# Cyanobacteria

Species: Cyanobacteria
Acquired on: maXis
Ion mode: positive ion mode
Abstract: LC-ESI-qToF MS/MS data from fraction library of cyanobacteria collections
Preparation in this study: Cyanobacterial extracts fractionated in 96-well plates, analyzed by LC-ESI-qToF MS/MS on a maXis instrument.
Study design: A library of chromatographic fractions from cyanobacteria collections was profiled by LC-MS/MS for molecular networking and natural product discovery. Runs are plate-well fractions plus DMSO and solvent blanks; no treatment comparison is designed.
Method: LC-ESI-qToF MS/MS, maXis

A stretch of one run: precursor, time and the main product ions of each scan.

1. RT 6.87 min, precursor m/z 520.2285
{"Mz": [129.0695, 163.0765, 166.0126, 213.0485, 219.1017, 219.2166, 221.1185, 223.1327, 286.8965, 301.1440, 305.2161, 306.8526, 307.1668, 311.9007, 333.1661, 342.8924, 361.8783, 370.1985, 371.2448, 398.2011, 401.1656, 410.3223, 435.2802, 453.1624, 458.7895, 462.1807, 472.6715, 481.2870, 498.9824, 503.5410, 517.3712],
 "RelativeIntensity": [73, 82, 84, 77, 78, 86, 96, 100, 69, 94, 92, 84, 90, 78, 77, 71, 98, 86, 80, 88, 71, 80, 94, 82, 78, 80, 71, 82, 92, 69, 61]}

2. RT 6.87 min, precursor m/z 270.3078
{"Mz": [127.1457, 174.0524, 185.1689, 216.1479, 225.2127, 234.0098, 268.3085],
 "RelativeIntensity": [59, 53, 81, 66, 51, 69, 100]}

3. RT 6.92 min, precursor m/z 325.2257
{"Mz": [123.1183, 142.1541, 165.1650, 181.1181, 182.1452, 184.1765, 195.1284, 198.1538, 199.1048, 235.0801, 236.1371, 241.1952, 250.1482, 251.2007, 268.1655, 271.0774, 271.2478, 274.1698, 283.2655, 287.3353, 288.9773, 290.9329, 293.6824, 298.9346, 307.2631, 310.3074, 313.1679, 315.2106, 323.2043, 323.2545, 323.3010],
 "RelativeIntensity": [41, 38, 39, 49, 33, 45, 40, 36, 36, 52, 40, 45, 44, 40, 43, 40, 39, 36, 35, 48, 46, 46, 61, 49, 30, 46, 45, 45, 36, 100, 44]}

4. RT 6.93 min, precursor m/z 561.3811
{"Mz": [196.1752, 226.9548, 237.1322, 255.1689, 263.1179, 314.1655, 329.2004, 338.2062, 355.2757, 378.8695, 423.6576, 428.8517, 449.4590, 452.1467, 454.8297, 462.3696, 473.8153, 483.0883, 488.0399, 496.9977, 501.1863, 503.8544, 539.2446, 559.2797, 559.4008],
 "RelativeIntensity": [77, 63, 86, 57, 69, 56, 86, 61, 100, 51, 61, 80, 94, 60, 53, 73, 54, 61, 53, 56, 63, 53, 51, 100, 74]}

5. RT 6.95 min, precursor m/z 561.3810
{"Mz": [135.1125, 165.1520, 220.9317, 235.1404, 240.0490, 245.0426, 288.9137, 305.1356, 355.2838, 356.0216, 375.2566, 406.1554, 419.2556, 424.9015, 465.8198, 468.8011, 472.0089, 480.1341, 484.3519, 486.1802, 494.8288, 496.8453, 541.3433, 541.7416, 559.3702],
 "RelativeIntensity": [68, 60, 53, 79, 66, 60, 38, 66, 65, 59, 43, 63, 51, 100, 54, 84, 75, 56, 87, 53, 66, 51, 59, 76, 54]}

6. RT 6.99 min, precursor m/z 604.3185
{"Mz": [118.0670, 135.0546, 212.1397, 225.1793, 247.1312, 263.1227, 265.1288, 270.3147, 271.3197, 282.9750, 293.1392, 298.2009, 314.3124, 317.1700, 320.9635, 344.2197, 345.1677, 365.1930, 378.2136, 414.8330, 429.2323, 431.2315, 438.1157, 463.1342, 504.2831, 537.1509, 538.9838, 541.2040, 543.1922, 555.3274, 557.2165, 587.5753, 596.1309, 600.8251, 602.3626, 602.6050],
 "RelativeIntensity": [14, 15, 12, 11, 11, 15, 18, 100, 39, 12, 14, 17, 15, 15, 13, 15, 16, 12, 15, 11, 14, 13, 12, 12, 12, 13, 11, 17, 12, 12, 11, 14, 13, 13, 21, 24]}

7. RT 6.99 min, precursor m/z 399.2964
{"Mz": [132.9855, 173.0529, 173.0922, 189.0945, 201.0719, 211.1494, 257.0759, 268.8754, 270.0157, 287.9080, 299.1606, 322.2163, 331.8623, 347.3916, 356.8856, 362.6957, 363.3518, 366.3247, 373.2484, 382.3161, 397.2435],
 "RelativeIntensity": [58, 58, 58, 55, 78, 64, 72, 59, 56, 62, 80, 66, 73, 59, 58, 100, 62, 58, 72, 66, 62]}

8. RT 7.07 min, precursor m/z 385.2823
{"Mz": [141.0913, 142.9509, 167.9910, 198.0473, 214.9184, 217.1974, 229.0649, 230.9546, 250.1297, 270.3148, 285.2276, 286.3144, 298.9247, 305.1301, 312.1689, 323.2908, 328.9193, 346.3445, 348.2955, 352.2889, 358.3781, 370.3261, 383.2862, 383.3658],
 "RelativeIntensity": [39, 37, 40, 41, 40, 38, 45, 72, 46, 43, 39, 40, 45, 43, 60, 67, 41, 39, 46, 47, 39, 39, 100, 43]}

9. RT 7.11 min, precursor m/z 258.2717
{"Mz": [103.0759, 114.0575, 121.1011, 122.1086, 144.0088, 151.1116, 160.1286, 161.0089, 166.1662, 189.0017, 189.1594, 200.1532, 200.1926, 207.1716, 208.1841, 215.1363, 216.1183, 216.9333, 217.1407, 219.9448, 224.9048, 229.1513, 233.8908, 234.1404, 235.9374, 236.9477, 236.9783, 240.1262, 240.2650, 247.1033, 253.9488, 254.9775, 256.2121, 256.2668],
 "RelativeIntensity": [27, 29, 68, 42, 37, 24, 25, 29, 24, 28, 100, 29, 26, 37, 26, 33, 31, 38, 43, 29, 23, 37, 37, 25, 28, 31, 27, 25, 24, 24, 25, 31, 23, 29]}

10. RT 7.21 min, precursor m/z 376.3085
{"Mz": [123.0784, 133.0868, 135.0572, 141.1594, 151.0923, 172.9669, 193.1203, 195.0613, 195.1227, 196.1246, 199.8522, 217.2084, 226.9454, 244.2429, 247.0848, 262.1756, 265.1813, 291.1938, 313.1744, 336.2429, 346.8287, 355.1851, 356.8939, 360.0782, 374.3074],
 "RelativeIntensity": [68, 62, 61, 88, 62, 100, 61, 73, 74, 62, 68, 74, 58, 67, 58, 62, 58, 55, 65, 55, 53, 58, 71, 86, 61]}

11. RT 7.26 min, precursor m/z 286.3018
{"Mz": [107.0911, 135.1196, 139.1166, 151.1485, 177.1593, 179.1431, 185.2176, 187.0859, 203.1181, 209.1877, 217.0911, 217.1929, 218.1980, 218.9413, 220.9354, 223.0642, 225.8971, 226.9604, 235.1407, 235.2063, 236.1612, 236.2055, 240.9145, 253.1567, 264.2098, 265.1910, 266.1675, 268.2921, 269.3070, 279.9270, 284.2919, 284.3313],
 "RelativeIntensity": [18, 11, 13, 11, 11, 15, 16, 10, 11, 10, 12, 33, 9, 13, 19, 11, 13, 9, 11, 22, 12, 11, 6, 10, 9, 12, 11, 11, 22, 13, 23, 100]}

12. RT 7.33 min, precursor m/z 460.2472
{"Mz": [134.1127, 156.1517, 196.1998, 208.1727, 216.1331, 219.0993, 226.0766, 247.1280, 256.9774, 260.9201, 263.1173, 293.1737, 296.1359, 342.9179, 350.1837, 370.2787, 372.2422, 379.3105, 381.0607, 381.2278, 383.1422, 383.3292, 393.8557, 395.2197, 397.1728, 413.2826, 414.8945, 426.8005, 435.3587, 439.2670, 439.3588, 442.6943, 457.3515, 458.2606],
 "RelativeIntensity": [69, 80, 75, 61, 69, 98, 64, 51, 69, 71, 72, 57, 59, 90, 77, 67, 67, 72, 72, 79, 69, 59, 59, 77, 66, 61, 62, 75, 100, 71, 71, 90, 89, 57]}

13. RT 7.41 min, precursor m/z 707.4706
{"Mz": [190.9624, 233.1173, 249.1495, 267.0982, 285.0739, 297.1800, 334.1967, 348.2739, 354.9656, 355.2779, 356.2770, 376.3224, 377.3312, 396.2274, 408.3509, 416.2355, 426.8437, 451.2975, 498.8951, 505.1696, 539.2454, 616.7834, 677.8989, 683.3146, 684.8295, 698.8333, 705.3936],
 "RelativeIntensity": [22, 30, 22, 28, 24, 21, 22, 21, 21, 100, 15, 17, 22, 23, 21, 21, 21, 24, 24, 30, 21, 22, 24, 26, 31, 34, 24]}

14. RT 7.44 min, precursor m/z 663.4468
{"Mz": [119.0877, 145.0470, 187.0309, 207.1339, 211.0335, 229.0785, 233.1208, 258.9171, 303.0907, 305.1768, 309.2095, 311.2545, 361.1203, 373.2788, 376.3166, 377.3192, 378.3252, 379.7826, 390.2646, 392.8837, 438.3195, 441.2747, 495.2627, 509.2230, 552.3031, 568.7666, 570.7950, 572.8091, 589.2844, 650.4899, 661.3883],
 "RelativeIntensity": [15, 8, 9, 7, 11, 9, 11, 8, 10, 8, 10, 10, 8, 9, 100, 42, 6, 8, 8, 10, 8, 7, 6, 10, 10, 7, 12, 8, 10, 11, 9]}

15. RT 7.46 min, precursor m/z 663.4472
{"Mz": [100.0432, 110.0713, 138.9898, 149.0951, 201.1315, 218.1597, 235.1284, 248.1652, 262.1432, 271.1849, 281.0970, 305.1637, 307.1941, 313.1320, 324.2529, 345.2253, 373.1743, 373.2259, 375.2820, 376.1964, 376.3185, 377.3220, 378.3198, 378.3807, 380.4044, 380.9519, 382.1960, 394.0888, 405.1295, 428.1832, 514.3121, 553.2029, 584.2761, 625.4272, 636.3655, 661.4155],
 "RelativeIntensity": [2, 4, 4, 3, 3, 2, 3, 3, 2, 3, 4, 3, 3, 3, 3, 4, 2, 4, 4, 3, 100, 31, 5, 3, 2, 2, 2, 2, 3, 3, 3, 2, 3, 2, 3, 2]}

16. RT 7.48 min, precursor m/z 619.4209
{"Mz": [162.9443, 223.0226, 224.9260, 250.1195, 261.1261, 261.1872, 263.1220, 311.1278, 327.2023, 331.2651, 333.1733, 336.2575, 343.1283, 368.4276, 376.3253, 377.1972, 389.1578, 409.2989, 431.3111, 453.7641, 471.3526, 515.0034, 525.7912, 616.3371, 617.3594, 617.3937],
 "RelativeIntensity": [66, 60, 69, 63, 58, 69, 72, 55, 61, 84, 60, 58, 63, 76, 60, 63, 60, 54, 67, 57, 54, 58, 58, 54, 100, 85]}

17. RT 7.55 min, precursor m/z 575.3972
{"Mz": [91.9787, 220.0540, 229.0368, 237.1223, 264.1254, 318.2382, 321.1849, 342.9140, 372.1652, 389.1612, 397.1765, 450.9739, 458.8997, 475.3662, 508.8692, 545.7471, 554.8470, 573.3644, 573.4153],
 "RelativeIntensity": [83, 92, 71, 94, 69, 83, 79, 79, 88, 69, 79, 71, 75, 83, 69, 94, 100, 63, 75]}

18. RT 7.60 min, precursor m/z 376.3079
{"Mz": [142.0922, 195.1207, 195.1444, 207.1826, 216.0389, 234.1308, 235.8975, 248.1426, 263.1234, 276.0866, 279.1664, 284.1679, 284.9469, 288.9117, 304.8918, 311.2497, 323.2958, 324.8042, 331.9087, 336.3367, 339.2522, 345.2171, 351.1295, 351.4242, 356.8740, 361.2829, 364.1904, 368.3499, 369.2906, 370.2995, 371.3113, 373.2965, 374.2982],
 "RelativeIntensity": [39, 33, 28, 35, 27, 41, 33, 38, 31, 34, 38, 34, 45, 39, 30, 27, 38, 33, 30, 28, 33, 29, 42, 30, 30, 44, 33, 26, 30, 19, 30, 30, 100]}

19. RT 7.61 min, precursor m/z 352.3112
{"Mz": [114.1274, 121.1053, 142.1564, 151.1456, 167.1448, 190.1742, 209.1587, 210.1834, 212.1967, 215.0600, 223.1676, 228.1900, 240.2276, 240.9128, 241.1507, 247.8887, 252.2321, 259.1894, 269.9958, 270.8730, 277.2287, 282.9011, 313.2896, 317.2775, 332.1884, 333.1613, 333.8010, 335.2814, 336.2929, 350.1642],
 "RelativeIntensity": [87, 41, 100, 40, 48, 40, 53, 38, 58, 48, 49, 48, 36, 38, 54, 49, 51, 45, 68, 46, 47, 67, 38, 29, 38, 41, 50, 43, 49, 46]}

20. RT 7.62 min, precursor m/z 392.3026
{"Mz": [109.0482, 136.0720, 150.0885, 151.0944, 152.0635, 154.9846, 164.1042, 174.2253, 178.1180, 192.1332, 193.1393, 220.1651, 221.1328, 221.1741, 222.1785, 233.1758, 236.1585, 238.1778, 239.2724, 249.2060, 250.1768, 262.1785, 264.1954, 266.2027, 274.1886, 276.1914, 276.2192, 290.2097, 291.2118, 299.0952, 313.1597, 348.2937, 374.2998, 374.3410, 375.3083, 390.2620],
 "RelativeIntensity": [9, 27, 18, 10, 9, 9, 13, 13, 25, 11, 14, 36, 9, 100, 26, 10, 21, 14, 9, 20, 45, 23, 14, 13, 9, 13, 14, 36, 10, 9, 9, 9, 70, 11, 41, 34]}

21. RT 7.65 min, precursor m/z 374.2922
{"Mz": [128.9538, 133.0955, 194.9162, 234.9172, 246.1807, 275.9444, 288.0091, 313.1346, 318.0210, 331.0684, 337.2938, 344.1639, 348.3564, 371.2396, 371.2969, 372.3120],
 "RelativeIntensity": [70, 62, 61, 62, 54, 58, 70, 51, 62, 54, 72, 68, 73, 76, 100, 39]}

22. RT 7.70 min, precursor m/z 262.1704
{"Mz": [107.0950, 111.0778, 135.0546, 158.0599, 162.9745, 164.9854, 176.0216, 180.9460, 181.1228, 190.1388, 195.1054, 198.9271, 198.9552, 203.1602, 221.9504, 224.1054, 224.9464, 225.1703, 227.1518, 228.0256, 230.1675, 244.9396, 248.8143],
 "RelativeIntensity": [73, 70, 71, 84, 62, 59, 87, 60, 57, 92, 84, 59, 56, 70, 90, 100, 78, 71, 76, 87, 70, 78, 97]}

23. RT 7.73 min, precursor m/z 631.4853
{"Mz": [133.1556, 158.9623, 226.9483, 237.1716, 248.1590, 262.1785, 262.2561, 263.1220, 263.1806, 263.2272, 264.1794, 278.0652, 301.1784, 321.2101, 325.2716, 332.1277, 343.2240, 348.6918, 373.2875, 375.3168, 376.3239, 377.2202, 392.3120, 392.3590, 392.4691, 393.3163, 394.3227, 395.9442, 422.9852, 434.8357, 436.2896, 449.2303, 483.7787, 505.8345, 629.4008, 629.8902],
 "RelativeIntensity": [3, 3, 3, 3, 3, 100, 3, 9, 25, 3, 4, 4, 6, 3, 3, 3, 3, 4, 3, 4, 3, 3, 62, 4, 3, 26, 3, 3, 4, 4, 3, 4, 3, 3, 3, 3]}

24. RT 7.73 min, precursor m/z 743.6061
{"Mz": [156.1766, 159.9651, 175.1542, 226.9483, 246.0998, 250.1756, 262.1758, 305.0004, 331.2831, 336.3377, 338.3483, 355.2938, 358.2826, 369.2950, 370.3075, 372.1578, 372.2823, 374.3025, 375.3073, 376.3178, 377.3246, 379.1788, 390.2695, 392.3116, 393.3040, 415.3164, 430.1667, 442.3176, 576.8907, 624.7855, 648.3563, 662.2913, 691.4167, 697.2014, 727.4657, 739.4238],
 "RelativeIntensity": [3, 4, 4, 5, 3, 3, 18, 4, 4, 5, 5, 3, 3, 6, 4, 4, 7, 100, 30, 16, 7, 6, 3, 10, 7, 3, 5, 3, 4, 4, 3, 4, 3, 4, 3, 4]}

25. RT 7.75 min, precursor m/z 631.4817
{"Mz": [136.0700, 176.1040, 221.9392, 251.0460, 262.0759, 262.1781, 263.1249, 263.1759, 276.1869, 277.1371, 301.1719, 302.2431, 303.2479, 304.0664, 327.1737, 347.1924, 351.2577, 355.2079, 374.3102, 374.3424, 390.1442, 391.1946, 392.3138, 392.3647, 393.3189, 394.2751, 409.2227, 429.1894, 475.2457, 500.9008, 504.9581, 530.3150, 564.8555, 583.1805, 599.3935, 628.3883],
 "RelativeIntensity": [8, 8, 10, 8, 9, 100, 21, 12, 11, 8, 10, 8, 8, 8, 10, 8, 8, 10, 13, 8, 8, 8, 68, 9, 22, 10, 8, 8, 8, 8, 8, 8, 12, 10, 11, 18]}

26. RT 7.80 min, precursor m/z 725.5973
{"Mz": [94.0614, 158.9621, 188.8703, 261.2479, 262.1720, 327.1693, 347.2397, 351.2830, 363.4128, 374.3018, 375.3064, 376.3073, 408.2881, 458.8249, 474.8715, 498.3859, 505.1940, 568.8156, 616.7611, 631.2039, 632.8401, 672.6570, 673.9068, 681.7990, 685.2906, 705.0637, 723.4736, 723.5807],
 "RelativeIntensity": [8, 10, 5, 6, 5, 6, 6, 6, 6, 100, 29, 8, 6, 4, 5, 4, 6, 5, 6, 7, 5, 5, 6, 7, 5, 5, 5, 7]}

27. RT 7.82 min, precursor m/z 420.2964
{"Mz": [127.0399, 145.9451, 149.0998, 164.1072, 180.1117, 209.0492, 222.1759, 234.1494, 253.0898, 262.1774, 262.9976, 279.1944, 282.9081, 283.1961, 293.1734, 308.9089, 309.1258, 311.2609, 325.2711, 336.1912, 336.8630, 350.8872, 353.2997, 368.8966, 372.8795, 374.3004, 389.2238, 398.8360, 417.2121],
 "RelativeIntensity": [42, 36, 44, 29, 31, 36, 28, 36, 45, 100, 34, 29, 36, 31, 29, 45, 34, 67, 35, 31, 29, 36, 52, 25, 40, 19, 31, 46, 30]}

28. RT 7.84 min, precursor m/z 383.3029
{"Mz": [135.1171, 165.0340, 201.1003, 227.1189, 238.1132, 242.9378, 253.1025, 273.0265, 279.2011, 283.8731, 321.2382, 324.3278, 330.1750, 330.3305, 342.1844, 353.3077, 361.9003, 364.4036, 365.3351, 367.1685, 379.0154],
 "RelativeIntensity": [69, 82, 83, 67, 100, 89, 70, 93, 72, 65, 94, 82, 70, 70, 76, 74, 78, 89, 87, 85, 85]}

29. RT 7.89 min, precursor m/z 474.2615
{"Mz": [122.0931, 158.9621, 200.0344, 200.0545, 200.9420, 209.1917, 226.9510, 236.0966, 241.1635, 273.0331, 273.1088, 278.8952, 299.0609, 309.1259, 310.9653, 326.2663, 332.1526, 359.8624, 362.9234, 390.4421, 396.8947, 400.7264, 409.1210, 409.7090, 428.3228, 430.8723, 437.3456, 438.2701, 443.3557, 445.3906, 454.2510, 469.8449, 472.2449, 472.3548],
 "RelativeIntensity": [38, 39, 39, 49, 49, 38, 37, 41, 39, 46, 43, 35, 37, 37, 36, 41, 41, 58, 100, 36, 43, 41, 36, 44, 43, 40, 43, 37, 43, 41, 36, 45, 46, 60]}

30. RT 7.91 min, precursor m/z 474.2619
{"Mz": [128.0698, 132.9928, 135.0527, 149.0540, 200.9484, 212.9528, 219.0988, 220.9384, 237.1044, 242.9229, 252.8594, 271.0903, 275.8694, 285.8121, 287.2574, 295.1609, 326.2635, 354.3981, 360.8834, 363.1897, 374.0613, 374.2538, 397.2566, 404.0052, 404.3133, 406.1683, 408.2730, 411.7914, 413.3398, 415.8646, 432.2833, 471.7678, 472.3133, 472.3892, 472.4468, 472.4925],
 "RelativeIntensity": [73, 73, 49, 51, 51, 49, 100, 52, 51, 50, 50, 56, 46, 66, 48, 50, 61, 60, 46, 46, 44, 44, 46, 44, 65, 61, 48, 55, 51, 50, 51, 57, 59, 66, 52, 70]}
